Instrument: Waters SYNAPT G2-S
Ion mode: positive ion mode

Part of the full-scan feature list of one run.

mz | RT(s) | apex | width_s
149.0237 | 1040 | 1.5e3 | 263
710.2004 | 1040 | 1.4e3 | 41
539.1618 | 1040 | 1.3e3 | 83
824.7700 | 1040 | 1.2e3 | 16
779.1482 | 1040 | 1.2e3 | 24
693.1781 | 1040 | 7.8e2 | 136
369.3490 | 1040 | 7.2e2 | 71
813.6115 | 1040 | 6.1e2 | 29
794.7275 | 1040 | 5.9e2 | 112
207.1492 | 1040 | 4.9e2 | 36
821.7472 | 1040 | 4.9e2 | 20
664.4548 | 1044 | 3.1e3 | 259
124.0872 | 1044 | 8.2e2 | 83
520.1381 | 1044 | 7.6e2 | 58
280.1883 | 1044 | 7.2e2 | 41
844.6724 | 1044 | 6.9e2 | 58
181.1338 | 1044 | 6.6e2 | 119
184.1805 | 1044 | 6.4e2 | 34
490.0582 | 1044 | 5.7e2 | 29
700.5592 | 1044 | 5.1e2 | 29
527.1530 | 1044 | 4.5e2 | 25
241.2716 | 1049 | 9.6e2 | 49
787.5910 | 1049 | 9.4e2 | 107
261.1959 | 1049 | 8.1e2 | 178
220.1700 | 1049 | 5.2e2 | 70
842.6768 | 1049 | 4.8e2 | 53
427.3048 | 1049 | 4.6e2 | 42
564.3630 | 1049 | 4.6e2 | 24
694.6257 | 1049 | 4.4e2 | 34
308.1854 | 1052 | 3.6e3 | 251
824.7629 | 1052 | 1.1e3 | 20
186.1857 | 1052 | 1.0e3 | 127
495.4354 | 1052 | 5.8e2 | 41
327.0773 | 1052 | 5.3e2 | 74
153.0908 | 1052 | 5.2e2 | 71
436.3571 | 1052 | 4.8e2 | 70
603.5297 | 1057 | 1.4e3 | 32
177.1123 | 1057 | 1.4e3 | 283
556.4389 | 1057 | 1.2e3 | 58
841.6558 | 1057 | 1.1e3 | 49
780.1578 | 1057 | 1.1e3 | 136
241.2369 | 1057 | 1.0e3 | 49
745.5458 | 1057 | 7.2e2 | 73
322.2161 | 1057 | 7.1e2 | 29
281.1875 | 1057 | 6.4e2 | 41
669.6127 | 1057 | 6.1e2 | 24
315.1777 | 1057 | 5.6e2 | 78
644.4830 | 1057 | 5.5e2 | 54
792.6920 | 1057 | 5.4e2 | 112
843.6609 | 1057 | 5.0e2 | 41
164.1076 | 1057 | 4.7e2 | 42
830.6767 | 1057 | 4.5e2 | 36
234.1494 | 1057 | 3.6e2 | 41
402.3533 | 1061 | 1.3e3 | 61
210.1582 | 1061 | 9.3e2 | 32
786.5878 | 1061 | 9.2e2 | 42
644.4949 | 1061 | 7.4e2 | 107
740.4629 | 1061 | 7.1e2 | 144
570.4576 | 1061 | 6.4e2 | 29
672.5182 | 1061 | 5.4e2 | 34
537.1645 | 1066 | 3.8e3 | 247
237.1961 | 1066 | 1.5e3 | 263
125.0714 | 1066 | 1.5e3 | 156
152.1074 | 1066 | 1.2e3 | 276
487.5051 | 1066 | 1.2e3 | 82
652.4088 | 1066 | 9.3e2 | 98
468.3891 | 1066 | 8.1e2 | 100
696.4401 | 1066 | 7.4e2 | 58
290.1750 | 1066 | 6.3e2 | 144
746.5562 | 1066 | 5.9e2 | 100
801.6170 | 1066 | 5.7e2 | 20
496.4207 | 1066 | 4.7e2 | 25
538.1628 | 1069 | 2.9e3 | 251
296.2945 | 1069 | 1.7e3 | 217
283.0516 | 1069 | 1.5e3 | 37
519.1363 | 1069 | 1.3e3 | 152
269.2669 | 1069 | 9.1e2 | 206
320.2948 | 1069 | 9.0e2 | 107
407.3371 | 1069 | 8.3e2 | 112
523.4641 | 1069 | 7.6e2 | 53
849.7665 | 1069 | 5.5e2 | 32
697.6517 | 1069 | 5.4e2 | 20
609.3884 | 1069 | 5.2e2 | 74
503.3033 | 1069 | 5.0e2 | 42
415.2532 | 1073 | 1.4e3 | 37
552.5001 | 1073 | 8.0e2 | 70
628.4964 | 1073 | 7.4e2 | 180
224.1645 | 1073 | 7.3e2 | 62
668.6265 | 1073 | 6.3e2 | 49
827.6519 | 1073 | 5.8e2 | 58
787.5840 | 1073 | 5.2e2 | 53
180.1017 | 1073 | 5.1e2 | 42
179.1185 | 1073 | 5.0e2 | 29
550.4889 | 1073 | 4.3e2 | 107
523.4766 | 1078 | 1.3e3 | 46
824.7679 | 1078 | 1.1e3 | 41
311.2940 | 1078 | 9.7e2 | 127
788.6008 | 1078 | 6.9e2 | 74
103.0759 | 1078 | 6.8e2 | 252
399.3579 | 1078 | 6.3e2 | 61
551.3272 | 1078 | 6.3e2 | 107
669.6212 | 1078 | 6.3e2 | 70
728.5897 | 1078 | 6.0e2 | 61
195.1171 | 1078 | 5.8e2 | 62
546.3985 | 1078 | 5.0e2 | 41
772.6072 | 1078 | 4.8e2 | 37
267.2081 | 1078 | 4.7e2 | 90
607.3785 | 1078 | 4.5e2 | 20
217.1047 | 1081 | 4.1e3 | 247
786.5970 | 1081 | 1.3e3 | 46
575.5014 | 1081 | 7.6e2 | 32
615.1782 | 1081 | 7.3e2 | 210
495.2680 | 1081 | 6.1e2 | 42
236.1651 | 1081 | 5.9e2 | 37
540.4460 | 1081 | 5.6e2 | 115
309.2170 | 1086 | 1.5e3 | 86
665.4576 | 1086 | 9.9e2 | 161
845.6772 | 1086 | 8.3e2 | 46
526.4257 | 1086 | 6.0e2 | 46
792.7107 | 1086 | 5.1e2 | 83
193.1703 | 1086 | 4.9e2 | 29
124.1127 | 1086 | 4.6e2 | 41
272.2576 | 1086 | 4.3e2 | 46
614.1857 | 1090 | 2.0e3 | 36
750.5187 | 1090 | 1.3e3 | 161
210.1555 | 1090 | 1.0e3 | 20
380.2949 | 1090 | 1.0e3 | 144
427.3872 | 1090 | 9.2e2 | 127
328.2062 | 1090 | 9.1e2 | 95
182.1737 | 1090 | 7.4e2 | 102
841.6697 | 1090 | 7.3e2 | 25
325.2116 | 1090 | 6.2e2 | 62
308.0249 | 1090 | 5.8e2 | 32
634.4502 | 1090 | 5.6e2 | 66
318.2789 | 1090 | 5.1e2 | 54
327.2005 | 1095 | 1.8e3 | 95
242.2840 | 1095 | 1.4e3 | 227
607.3909 | 1095 | 1.4e3 | 164
322.2115 | 1095 | 1.2e3 | 205
206.1177 | 1095 | 1.2e3 | 152
374.3405 | 1095 | 9.1e2 | 90
239.1492 | 1095 | 8.0e2 | 185
520.1354 | 1095 | 7.9e2 | 34
349.1822 | 1095 | 7.5e2 | 78
476.3124 | 1095 | 7.3e2 | 37
298.3471 | 1095 | 6.8e2 | 86
270.3140 | 1095 | 5.6e2 | 61
280.2751 | 1095 | 4.9e2 | 34
330.3142 | 1095 | 4.2e2 | 37
540.1620 | 1095 | 4.2e2 | 120
371.2268 | 1098 | 1.6e3 | 173
158.1546 | 1098 | 7.8e2 | 222
689.2152 | 1098 | 7.4e2 | 37
806.7192 | 1098 | 6.5e2 | 58
340.3947 | 1098 | 5.0e2 | 25
154.1226 | 1098 | 4.6e2 | 58
236.2013 | 1098 | 4.6e2 | 86
435.3675 | 1098 | 4.5e2 | 49
752.2421 | 1102 | 1.5e3 | 37
817.6666 | 1102 | 1.1e3 | 98
138.0920 | 1102 | 1.0e3 | 98
781.1597 | 1102 | 9.1e2 | 32
280.1920 | 1102 | 8.2e2 | 86
716.5490 | 1102 | 6.3e2 | 54
411.3714 | 1102 | 5.1e2 | 29
599.5016 | 1102 | 4.1e2 | 20
763.2256 | 1106 | 1.3e3 | 29
600.4670 | 1106 | 9.1e2 | 148
371.3265 | 1106 | 9.0e2 | 127
527.1565 | 1106 | 8.3e2 | 144
354.2844 | 1106 | 7.5e2 | 156
760.5704 | 1106 | 6.6e2 | 83
831.6674 | 1106 | 6.5e2 | 54
705.1834 | 1106 | 6.1e2 | 46
844.6905 | 1106 | 5.5e2 | 46
135.0808 | 1106 | 4.5e2 | 37
268.2632 | 1110 | 3.1e3 | 312
781.1449 | 1110 | 1.8e3 | 62
307.2013 | 1110 | 1.1e3 | 272
259.2823 | 1110 | 9.5e2 | 353
237.1601 | 1110 | 9.2e2 | 202
556.4428 | 1110 | 8.5e2 | 54
810.7434 | 1110 | 8.4e2 | 112
388.2533 | 1110 | 7.4e2 | 144
417.0353 | 1110 | 7.3e2 | 144
284.2932 | 1110 | 6.8e2 | 32
753.2279 | 1110 | 6.8e2 | 37
519.1310 | 1110 | 6.6e2 | 32
546.3988 | 1110 | 6.4e2 | 46
324.2003 | 1110 | 5.6e2 | 144
521.1352 | 1110 | 5.0e2 | 103
401.2369 | 1110 | 3.8e2 | 32
214.2529 | 1115 | 1.9e3 | 271
399.2494 | 1115 | 1.4e3 | 242
210.1855 | 1115 | 1.2e3 | 132
614.4825 | 1115 | 8.3e2 | 239
837.2162 | 1115 | 7.7e2 | 37
207.1856 | 1115 | 7.5e2 | 181
509.3583 | 1115 | 7.0e2 | 149
262.1805 | 1115 | 6.1e2 | 152
